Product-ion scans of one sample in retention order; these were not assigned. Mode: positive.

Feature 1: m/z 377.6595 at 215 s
strong (>30%): 377.659
medium (5-30%): 331.149 362.656 368.652
weak (<5%): 206.076 218.088 238.112 264.096 270.107 275.128 298.107 320.143 322.143 333.135 345.138 354.137 356.149 358.082 360.658 363.795 370.151 371.161

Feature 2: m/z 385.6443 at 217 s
strong (>30%): 105.029 106.035 304.116 368.122 384.082
medium (5-30%): 77.038 121.109 127.126 178.056 197.009 201.058 218.084 247.136 257.020 261.056 288.037 297.081 318.126 332.099 335.141 339.109 377.097

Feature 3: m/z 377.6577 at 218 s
strong (>30%): 377.661
medium (5-30%): 105.026 222.082 240.097 317.162 337.106 340.659 363.653 368.650 369.153 370.660
weak (<5%): 137.063 151.034 162.053 163.061 198.065 223.118 295.074 304.124 313.137 354.655 359.650

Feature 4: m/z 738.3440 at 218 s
strong (>30%): 738.343
medium (5-30%): 105.033 149.059 177.053 207.066 293.079 325.115 337.113 355.116 377.664 692.349 736.354
weak (<5%): 201.059 208.072 260.086 307.104 378.922 520.114 615.645 662.349 694.632 735.844

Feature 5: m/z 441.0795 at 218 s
strong (>30%): 441.081
medium (5-30%): 86.095 105.036 136.076 221.079 291.045 353.173
weak (<5%): 123.028 147.000 150.095 156.882 159.089 160.078 219.088 229.090 238.095 328.886 359.057 369.158 385.107 397.212 399.105

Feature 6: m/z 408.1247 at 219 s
strong (>30%): 408.122
medium (5-30%): 221.040 324.068
weak (<5%): 131.049 138.020 152.014 159.021 160.008 163.052 177.992 178.031 203.027 204.028 204.105 218.023 224.008 278.059 305.098 331.128 362.111 365.117 378.142

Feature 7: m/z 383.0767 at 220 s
strong (>30%): 105.033 383.078
medium (5-30%): 106.039 215.791 261.046 313.141 314.153 367.122 368.122
weak (<5%): 105.008 179.034 179.076 185.063 187.073 201.056 287.119 289.063 290.053 297.075 324.080 355.142 367.269

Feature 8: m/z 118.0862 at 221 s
strong (>30%): 118.087
medium (5-30%): 111.535

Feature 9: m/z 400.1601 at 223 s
strong (>30%): 134.061 400.160
medium (5-30%): 116.047 134.991 135.064 147.024 167.065 200.049 205.080 269.968 274.069 282.164 295.858 296.114 349.034 353.132 355.043 359.911 361.111 386.131 394.107 398.111

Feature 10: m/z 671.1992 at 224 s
strong (>30%): 137.060 305.080 325.107 337.107 355.117
medium (5-30%): 109.034 234.067 277.088 298.077 301.074 306.082 326.109 339.112 356.119 361.096 362.103 487.161 488.176 517.179 531.185 668.314 669.265

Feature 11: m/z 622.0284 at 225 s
strong (>30%): 622.027
medium (5-30%): 137.068 149.060 175.044 337.113 413.943 475.995 477.993 539.792 541.006 557.787 558.016 619.703
weak (<5%): 145.028 268.056 269.152 360.003 373.051 461.115 497.334 540.014 619.998

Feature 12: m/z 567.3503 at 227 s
strong (>30%): 337.102 567.344
medium (5-30%): 104.101 124.113 134.060 177.053 187.071 242.120 243.117 303.155 318.103 337.193 339.206 355.197 367.181 441.111 454.266 455.272 500.196 511.484 526.125 558.957

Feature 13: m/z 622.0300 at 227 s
strong (>30%): 622.028
medium (5-30%): 132.054 135.116 177.052 224.917 246.923 247.934 257.085 297.091 311.075 337.104 351.959 373.093 391.104 429.084 476.002 477.982 482.140 539.988 540.177 577.911 586.239

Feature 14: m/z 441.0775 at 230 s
strong (>30%): 138.069 150.067 157.017 188.030 213.150 221.091 235.058 245.101 263.011 324.095 337.114 347.998 354.873 363.091 399.166 400.903 415.137 415.172 421.195 423.181 433.160 439.362

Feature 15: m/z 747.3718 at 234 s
strong (>30%): 383.678 384.180 732.370 747.372
medium (5-30%): 368.670 374.676 384.681 609.301 610.308 704.373 720.371 721.376 722.382 723.392 733.375
weak (<5%): 177.056 313.133 326.165 360.677 375.181 496.224 591.289

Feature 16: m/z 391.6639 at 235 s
strong (>30%): 391.665
medium (5-30%): 98.977 130.060 136.072 148.072 183.989 197.022 221.035 227.062 240.053 257.033 279.160 283.108 310.054 312.124 352.130 354.661 363.182 371.148 382.057 382.656 383.156

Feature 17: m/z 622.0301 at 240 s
strong (>30%): 622.028
medium (5-30%): 111.131 163.038 177.059 181.049 207.069 285.948 287.113 287.946 289.946 297.321 355.112 371.131 375.114 378.146 418.140 421.173 477.986 540.019
weak (<5%): 193.088 336.961 374.953

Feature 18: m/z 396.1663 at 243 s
strong (>30%): 166.049
medium (5-30%): 158.073 158.989 161.059 167.048 189.125 205.083 234.114 326.045 337.114 348.113 352.855 366.790 371.128 373.059 377.054 377.331 383.218
weak (<5%): 367.050

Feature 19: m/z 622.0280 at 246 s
strong (>30%): 622.027
medium (5-30%): 147.086 162.070 187.951 207.066 232.922 245.935 247.929 253.133 274.937 287.944 301.118 329.959 340.141 419.466 420.103 421.161 441.257 455.985 525.230 543.677 588.333

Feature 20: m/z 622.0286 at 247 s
strong (>30%): 622.028
medium (5-30%): 121.102 127.040 150.091 196.995 247.932 301.076 351.952 358.140 358.274 365.137 366.138 369.080 381.067 383.114 455.987 469.188 475.993 478.024 540.000 602.287 619.183

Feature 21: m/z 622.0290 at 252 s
strong (>30%): 622.030
medium (5-30%): 105.062 191.957 230.080 250.919 276.116 311.047 373.056 392.281 471.234 476.006 478.006 494.153 514.157 524.158 540.011 558.019
weak (<5%): 234.965 352.956 395.036 477.973 587.318

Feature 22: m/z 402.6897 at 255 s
strong (>30%): 402.692
medium (5-30%): 130.066
weak (<5%): 131.069 170.061 217.102 251.079 258.124 324.139 327.134 327.193 338.157 338.659 339.162 340.170 353.118 353.167 388.699 389.195 393.684 394.164 394.713 395.692

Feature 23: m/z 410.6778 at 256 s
strong (>30%): 410.679
medium (5-30%): 103.054 127.038 130.064 187.062 207.069 230.013 243.043 274.134 275.025 283.039 284.043 295.056 310.135 326.125 332.657 339.211 346.151 361.140 396.685 405.090 409.080

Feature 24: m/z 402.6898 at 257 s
strong (>30%): 402.689
medium (5-30%): 130.066 388.685
weak (<5%): 131.115 164.070 177.062 214.090 229.091 239.098 260.140 263.079 268.108 318.145 327.148 330.152 332.156 340.157 345.007 348.105 401.046 401.132 401.166

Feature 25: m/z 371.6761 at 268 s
strong (>30%): 349.661 371.676
medium (5-30%): 151.061 168.050 172.817 177.069 255.066 259.121 269.107 271.146 284.753 287.123 305.126 326.659 327.160 327.654 331.122 341.169 349.069 360.093 363.669 369.209

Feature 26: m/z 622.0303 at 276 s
strong (>30%): 622.027
medium (5-30%): 175.119 185.953 232.919 289.944 290.986 291.941 329.959 338.104 340.129 365.136 375.106 385.132 440.845 455.988 459.975 477.992 485.775 539.998 558.014 573.037 614.324

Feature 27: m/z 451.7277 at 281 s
strong (>30%): 451.727
medium (5-30%): 318.147 437.730
weak (<5%): 170.071 213.103 250.919 254.116 266.079 281.089 302.078 305.135 323.079 338.141 358.656 360.243 377.705 402.220 410.228 422.885 429.214 437.840 442.709

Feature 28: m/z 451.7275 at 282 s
strong (>30%): 451.728
medium (5-30%): 437.729
weak (<5%): 124.038 168.105 205.091 207.099 243.110 259.104 275.128 280.095 294.151 305.148 319.156 326.137 345.674 377.005 383.722 389.168 390.691 398.158 402.209 437.093

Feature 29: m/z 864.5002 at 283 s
strong (>30%): 337.188 802.424 818.384 864.494
medium (5-30%): 212.140 217.136 240.138 245.130 266.153 309.196 422.276 450.266 493.302 521.310 522.314 620.376 694.401 765.432 766.419 803.415 819.405 820.389

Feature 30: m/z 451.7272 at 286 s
strong (>30%): 451.731
medium (5-30%): 124.109 160.061 379.199
weak (<5%): 174.151 192.088 202.191 207.135 222.098 227.119 253.127 287.133 288.165 310.135 313.121 338.171 360.186 388.681 389.839 430.707 438.136 444.744

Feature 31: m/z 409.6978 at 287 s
strong (>30%): 409.698
medium (5-30%): 130.063 131.052 157.079 194.034 205.090 207.026 217.083 228.066 253.884 265.145 285.163 286.180 292.968 338.660 349.155 354.923 359.049 373.857 380.195 389.159 407.292

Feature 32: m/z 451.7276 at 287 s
strong (>30%): 451.725
medium (5-30%): 352.672
weak (<5%): 135.009 160.921 198.929 214.109 223.102 225.099 294.149 303.992 329.672 339.672 341.160 366.664 375.951 381.135 391.037 402.709 433.248 437.725 443.731 443.780

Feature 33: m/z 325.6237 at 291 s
strong (>30%): 155.084 171.125 187.041 188.080 221.205 222.172 230.051 239.075 249.066 253.118 270.097 271.098 293.085 297.113 298.128
medium (5-30%): 174.036 177.065 183.082 227.063 245.063 273.085 303.110

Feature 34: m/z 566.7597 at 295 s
strong (>30%): 130.067 159.093 337.105
medium (5-30%): 86.097 129.103 136.077 201.123 229.116 261.121 328.011 336.225 405.171 452.701 465.185 495.247 517.726 522.183 523.142 549.186 562.228 565.094 566.760

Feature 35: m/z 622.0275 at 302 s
strong (>30%): 622.031
medium (5-30%): 164.019 204.958 242.928 243.944 245.943 274.924 288.926 292.927 330.858 343.916 349.125 351.955 365.135 415.977 418.903 434.963 478.977 530.968 540.007 558.018 558.043

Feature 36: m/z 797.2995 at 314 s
strong (>30%): 395.168
medium (5-30%): 395.076 396.172 425.122
weak (<5%): 396.082 397.176 426.126

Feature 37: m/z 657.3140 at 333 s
strong (>30%): 657.310
medium (5-30%): 227.090 245.143 413.175 414.183 453.222
weak (<5%): 129.051 169.090 212.905 220.937 227.133 267.130 355.135 373.182 412.831 414.131 423.166 433.225 454.210 525.082 610.838 634.717

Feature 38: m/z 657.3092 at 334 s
strong (>30%): 413.177 657.309
medium (5-30%): 227.090 453.209
weak (<5%): 91.056 187.096 214.988 245.138 246.140 250.942 337.111 374.190 414.184 437.120 454.205 505.937 525.626 565.931 574.974 619.304 651.357 654.342

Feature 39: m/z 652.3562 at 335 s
strong (>30%): 129.057 187.098 245.138 337.103 338.106 373.185 431.233 617.313 618.331 652.356
medium (5-30%): 123.107 246.146 292.723 312.842 413.169 432.232 453.206 537.998 559.265 560.223 619.493 649.195

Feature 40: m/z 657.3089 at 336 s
strong (>30%): 657.308
medium (5-30%): 337.106 413.179 414.182
weak (<5%): 177.055 187.099 227.085 227.131 228.092 228.128 245.143 246.147 340.985 373.188 397.095 398.066 448.037 453.151 453.207 475.028 617.357 654.348

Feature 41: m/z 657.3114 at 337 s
strong (>30%): 657.311
medium (5-30%): 227.089 245.140 267.120 337.108 413.179 453.211
weak (<5%): 160.045 169.048 169.086 187.098 209.080 214.056 298.103 339.988 355.137 355.157 359.114 381.432 403.070 460.159 600.260

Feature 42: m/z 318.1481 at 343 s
strong (>30%): 150.062 318.144
medium (5-30%): 99.045 121.100 149.047 152.052 184.975 196.974 198.955 216.895 232.924 256.934 262.936 293.964 307.965 315.155 316.168

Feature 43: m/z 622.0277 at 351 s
strong (>30%): 622.030
medium (5-30%): 101.993 142.157 158.064 213.050 221.947 245.931 287.958 311.009 317.068 411.979 413.978 414.975 420.877 455.990 477.982 482.802 509.020 540.018 577.048
weak (<5%): 86.096 135.005

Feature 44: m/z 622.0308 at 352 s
strong (>30%): 622.031
medium (5-30%): 77.086 168.952 193.030 227.907 239.127 247.941 287.941 295.153 296.892 332.936 337.117 346.946 355.195 394.019 413.969 445.288 447.850 477.982 551.064 558.008 609.718

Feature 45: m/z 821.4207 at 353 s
strong (>30%): 821.423
medium (5-30%): 82.945 103.038 164.061 178.136 333.761 335.255 337.111 338.058 369.236 389.110 419.291 443.279 461.303 479.299 498.321 517.200 614.811 620.916 635.213 752.406 763.166

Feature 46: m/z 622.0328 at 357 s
strong (>30%): 622.030
medium (5-30%): 163.966 171.958 237.001 244.000 247.931 270.924 276.963 287.945 289.947 331.961 332.963 351.956 357.029 376.773 393.306 396.936 417.943 475.990 496.829 507.130 570.138

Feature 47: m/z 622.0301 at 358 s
strong (>30%): 622.028
medium (5-30%): 244.069 245.941 268.172 268.884 269.945 289.942 296.899 309.192 349.959 351.961 358.180 365.134 392.040 393.975 413.977 465.799 540.005 582.895
weak (<5%): 267.943 307.148 350.031

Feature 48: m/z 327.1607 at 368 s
strong (>30%): 271.102 327.163
medium (5-30%): 203.036 213.050 214.069 217.050 225.092 227.066 239.072 241.083 241.182 243.057 253.082 255.033 259.093 263.857 268.066 272.102 282.876 285.108 297.110 304.063

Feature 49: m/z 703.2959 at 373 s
strong (>30%): 700.358 703.300
medium (5-30%): 469.163 485.184 497.179 499.193 630.231 631.241 657.255 658.269 699.373 701.352
weak (<5%): 444.326 515.192 537.826 541.171 555.178 559.176 570.406 633.236 659.238 670.627

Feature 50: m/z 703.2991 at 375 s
strong (>30%): 700.359 703.298
medium (5-30%): 483.164 497.183 498.185 556.200 657.264 658.263 659.262 685.287 686.296 699.351 701.365
weak (<5%): 365.102 499.190 500.178 515.186 537.305 538.302 542.176 630.228 631.226

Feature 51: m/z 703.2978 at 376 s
strong (>30%): 700.365 703.299
medium (5-30%): 497.183 498.186 499.195 657.249 658.270 659.263 699.356 701.357
weak (<5%): 472.175 483.164 496.166 511.188 515.193 537.300 557.195 583.235 630.246 660.268 661.279 685.282

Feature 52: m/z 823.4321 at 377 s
strong (>30%): 85.030 823.444
medium (5-30%): 99.005 110.031 129.059 145.048 183.061 229.134 297.013 328.136 337.267 359.111 367.304 391.272 425.291 515.125 547.017 597.997 697.088 734.725 743.693 754.780

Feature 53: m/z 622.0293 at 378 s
strong (>30%): 622.031
medium (5-30%): 117.999 127.038 190.978 212.913 245.937 269.193 279.896 540.010
weak (<5%): 125.991 225.936 274.938 357.052 357.972 393.995 415.958 442.469 455.745 546.990 554.962 557.920 619.275

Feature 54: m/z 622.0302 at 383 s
strong (>30%): 622.031
medium (5-30%): 191.959 245.919 331.906 438.882 538.170 540.001 541.021 619.120
weak (<5%): 80.951 205.053 250.910 264.940 290.921 291.967 323.161 330.827 371.957 373.947 488.936 544.977 557.045

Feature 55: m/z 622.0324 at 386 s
strong (>30%): 622.027
medium (5-30%): 128.954 199.109 235.020 244.911 245.937 289.947 348.832 378.047 413.982 415.188 416.845 455.984 476.004 498.810 504.177 540.012 548.776 565.056 572.981 596.960 613.668

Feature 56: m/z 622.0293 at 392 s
strong (>30%): 622.027
medium (5-30%): 110.105 215.997 224.933 226.983 243.919 243.957 274.940 323.110 350.130 351.955 356.752 393.961 395.970 418.884 456.006 475.999 483.068 483.749 572.241 579.076 600.076

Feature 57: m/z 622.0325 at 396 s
strong (>30%): 283.019 622.030
medium (5-30%): 99.076 181.075 208.932 210.923 212.963 263.232 331.956 337.275 338.287 365.161 413.178 428.913 476.003 477.213 510.952 524.827 540.010 558.019 619.171 619.300

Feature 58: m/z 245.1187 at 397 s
strong (>30%): 245.121
medium (5-30%): 95.085 123.083 135.037 146.067 159.041 175.045 178.993 189.061 191.046 209.158 219.106 226.181
weak (<5%): 224.133

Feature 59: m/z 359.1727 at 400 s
strong (>30%): 359.171
medium (5-30%): 96.996 107.052 123.125 131.003 149.014 156.032 163.077 174.036 205.053 206.132 209.035 228.059 261.026 263.058 278.147 288.820 298.091 311.066 317.918 319.199 344.101

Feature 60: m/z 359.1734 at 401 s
strong (>30%): 359.176
medium (5-30%): 110.977 156.037 165.042 170.997 210.043 219.058 233.974 237.067 243.110 270.972 272.949 287.191 288.919 298.915 303.026 310.900 318.848 325.253 329.209 337.150 347.021

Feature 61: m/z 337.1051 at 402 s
strong (>30%): 337.106
medium (5-30%): 177.017 220.075 221.193 251.016 297.120 335.236
weak (<5%): 123.120 128.149 219.053 221.113 223.003 248.868 251.900 259.078 275.136 290.912

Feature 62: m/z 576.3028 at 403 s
strong (>30%): 187.098 373.184 559.281 576.301
medium (5-30%): 129.056 169.087 173.034 188.085 191.034 191.062 227.132 240.058 269.025 278.068 302.920 337.105 349.135 386.214 395.161 452.918 509.766 559.240

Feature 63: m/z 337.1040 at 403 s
strong (>30%): 337.107
medium (5-30%): 244.966 268.963
weak (<5%): 119.086 159.022 184.113 204.049 219.059 259.171 289.035 289.917 310.871 312.920 319.130 319.257 326.878 332.926 335.183

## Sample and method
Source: Citrus sinensis
MS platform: maXis 4G
Preparation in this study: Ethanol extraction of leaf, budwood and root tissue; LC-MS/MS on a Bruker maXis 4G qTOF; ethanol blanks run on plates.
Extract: ethanol
Disease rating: 4
Strain: Valencia scion
Health: Sick
Material: Budwood
Setting: orchard grove
Genotype: rootstock Swingle
Project: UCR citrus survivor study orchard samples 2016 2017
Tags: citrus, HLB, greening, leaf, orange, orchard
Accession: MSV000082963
